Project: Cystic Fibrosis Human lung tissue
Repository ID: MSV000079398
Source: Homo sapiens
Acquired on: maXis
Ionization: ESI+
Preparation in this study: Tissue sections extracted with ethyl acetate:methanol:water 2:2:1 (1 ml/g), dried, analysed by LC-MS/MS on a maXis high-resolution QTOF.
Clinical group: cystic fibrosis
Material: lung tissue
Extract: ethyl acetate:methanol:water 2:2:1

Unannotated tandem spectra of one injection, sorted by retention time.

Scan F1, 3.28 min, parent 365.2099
      Mass   Relative
  130.0849       0.27
  141.1022       0.48
  147.1109       0.39
  157.0999       0.55
  185.1640       1.00
  213.1584       0.98
  262.1387       0.51
  284.1220       0.30
  356.2028       0.34
  365.2079       0.57

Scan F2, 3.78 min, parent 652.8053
      Mass   Relative
  129.1024       0.20
  213.0896       0.09
  226.1167       0.16
  244.1282       0.12
  258.1422       0.10
  332.1206       0.08
  344.1313       0.12
  544.2131       0.10
  545.2076       0.07
  652.8072       1.00

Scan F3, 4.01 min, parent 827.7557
      Mass   Relative
  129.1021       1.00
  185.0910       0.14
  198.1201       0.12
  205.0971       0.12
  213.0872       0.22
  226.1191       0.31
  240.1338       0.18
  244.1277       0.14
  264.1383       0.12
  344.1255       0.11

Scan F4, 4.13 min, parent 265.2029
      Mass   Relative
  159.1151       0.08
  193.1543       0.04
  198.1561       0.32
  206.1726       0.12
  207.1632       0.13
  235.1716       0.17
  244.1790       0.42
  265.2027       1.00

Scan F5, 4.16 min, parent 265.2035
      Mass   Relative
  126.0899       0.03
  198.1554       0.15
  206.1705       0.07
  207.1602       0.06
  214.1675       0.03
  235.1723       0.09
  244.1795       0.48
  245.1809       0.03
  256.1953       0.04
  265.2035       1.00

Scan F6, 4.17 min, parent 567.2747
      Mass   Relative
  129.1024       0.25
  147.1124       0.06
  213.0870       0.06
  226.1189       0.08
  240.1338       0.09
  244.1291       0.06
  262.1391       0.08
  344.1264       0.09
  409.2051       0.07
  565.6032       1.00

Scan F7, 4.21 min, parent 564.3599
      Mass   Relative
  102.0549       0.18
  129.1020       1.00
  185.0912       0.19
  213.0872       0.33
  215.1370       0.20
  226.1167       0.32
  240.1346       0.31
  244.1290       0.20
  262.1428       0.19
  564.3569       0.23

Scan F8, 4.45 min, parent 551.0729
      Mass   Relative
  110.0726       0.07
  120.0805       0.09
  129.0460       0.06
  129.1012       0.18
  201.9916       1.00
  202.9918       0.11
  215.9940       0.06
  298.0241       0.90
  299.0239       0.14
  371.0768       0.06

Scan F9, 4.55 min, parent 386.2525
      Mass   Relative
  116.1109       0.09
  158.1155       0.05
  386.2536       1.00

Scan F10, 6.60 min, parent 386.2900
      Mass   Relative
  144.0977       0.11
  145.0443       0.05
  386.2888       1.00

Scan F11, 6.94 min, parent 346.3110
      Mass   Relative
  183.1765       0.05
  285.2048       0.11
  286.2101       0.06
  344.2790       1.00

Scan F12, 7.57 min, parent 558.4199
      Mass   Relative
  133.0828       0.26
  171.1728       0.09
  177.1099       0.11
  215.1961       0.17
  259.2229       0.15
  415.2587       0.08
  416.2610       0.09
  541.3929       0.82
  542.3916       0.24
  558.4224       1.00

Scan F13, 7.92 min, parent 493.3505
      Mass   Relative
  104.1079       0.11
  124.9992       0.06
  133.0827       0.08
  146.0944       0.06
  177.1148       0.06
  184.0721       1.00
  288.9162       0.07
  357.1431       0.09
  414.7645       0.06
  484.8392       0.15

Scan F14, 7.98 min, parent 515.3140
      Mass   Relative
  104.1073       0.28
  146.9815       0.24
  221.0145       0.03
  257.2434       0.04
  313.2744       0.41
  415.2238       0.08
  459.2483       1.00
  460.2477       0.08
  515.3159       0.04

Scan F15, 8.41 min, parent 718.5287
      Mass   Relative
  133.0869       0.10
  177.1140       0.06
  701.5042       0.13
  702.5086       0.10
  718.5277       1.00

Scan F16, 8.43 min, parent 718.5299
      Mass   Relative
  117.0942       0.05
  133.0844       0.20
  177.1112       0.07
  199.2110       0.04
  221.1348       0.04
  309.1821       0.03
  701.5034       0.23
  702.4994       0.06
  703.5092       0.05
  718.5293       1.00

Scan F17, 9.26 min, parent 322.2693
      Mass   Relative
  184.2079       0.12
  186.2195       1.00
  322.2675       0.55

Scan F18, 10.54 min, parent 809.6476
      Mass   Relative
  125.0022       0.07
  146.9806       0.14
  184.0727       1.00
  626.5859       0.11
  627.5809       0.07
  809.6567       0.10

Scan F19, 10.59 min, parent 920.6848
      Mass   Relative
  677.9650       0.58
  678.9725       0.33
  789.9896       0.43
  920.6852       1.00

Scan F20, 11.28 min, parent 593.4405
      Mass   Relative
  102.0659       0.10
  124.0793       0.12
  133.0847       0.41
  177.1113       0.22
  355.7941       0.11
  459.2915       0.13
  584.9287       0.32
  585.4310       0.27
  585.9315       0.13
  593.4414       1.00

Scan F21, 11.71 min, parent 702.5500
      Mass   Relative
  104.1066       0.04
  124.9995       0.07
  184.0726       1.00
  185.0762       0.10
  186.0766       0.08
  226.9429       0.03
  430.9137       0.04
  515.4686       0.03
  699.5060       0.03
  702.5563       0.14

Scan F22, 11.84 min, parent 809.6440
      Mass   Relative
  107.0855       0.05
  184.0729       0.36
  185.1312       0.07
  203.1840       0.05
  337.2729       1.00
  338.2737       0.15
  339.2886       0.05
  361.2718       0.49
  362.2761       0.14
  621.4836       0.07

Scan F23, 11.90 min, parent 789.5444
      Mass   Relative
  123.1169       0.04
  184.0733       0.17
  337.2735       1.00
  338.2757       0.22
  339.2859       0.10
  457.2346       0.04
  540.4810       0.03
  599.4929       0.04
  723.5436       0.04
  787.6711       0.04

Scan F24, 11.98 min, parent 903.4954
      Mass   Relative
  203.1794       0.09
  283.0189       0.28
  286.9909       0.72
  313.2734       0.09
  339.2897       0.19
  625.5196       1.00
  626.5212       0.47
  627.5264       0.14
  628.5189       0.11
  903.4947       0.35

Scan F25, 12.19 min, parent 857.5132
      Mass   Relative
  184.0733       1.00
  185.0728       0.19
  264.2649       0.09
  282.2851       0.05
  283.0186       0.07
  576.5070       0.09
  791.4809       0.17
  854.5662       0.44
  855.5706       0.20
  857.5146       0.06

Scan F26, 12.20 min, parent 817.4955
      Mass   Relative
  184.0729       1.00
  195.0013       0.35
  339.2877       0.38
  361.2719       0.17
  363.2835       0.14
  624.5057       0.20
  813.6830       0.20
  814.6790       0.14
  815.6947       0.17
  817.4937       0.78

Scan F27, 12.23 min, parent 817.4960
      Mass   Relative
  184.0731       1.00
  195.0031       0.13
  339.2893       0.19
  340.2935       0.09
  361.2694       0.08
  363.2908       0.08
  624.5051       0.09
  814.6835       0.08
  815.6946       0.16
  817.4951       0.48

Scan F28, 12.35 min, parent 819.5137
      Mass   Relative
  184.0729       0.76
  195.0019       1.00
  198.9734       0.32
  339.2877       0.48
  363.2864       0.24
  625.5161       0.25
  626.5228       0.41
  816.4823       0.22
  817.4874       0.24
  819.5105       0.95

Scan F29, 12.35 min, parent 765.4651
      Mass   Relative
  184.0712       0.25
  198.9737       0.63
  216.9833       0.11
  313.2707       0.11
  337.2726       0.12
  437.1998       0.08
  487.2419       0.09
  575.5007       0.32
  576.4994       0.12
  765.4632       1.00

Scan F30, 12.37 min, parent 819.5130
      Mass   Relative
  184.0735       0.48
  195.0029       1.00
  198.9760       0.13
  339.2905       0.45
  363.2876       0.22
  625.5185       0.18
  626.5191       0.41
  627.5250       0.30
  816.4882       0.12
  819.5133       0.73
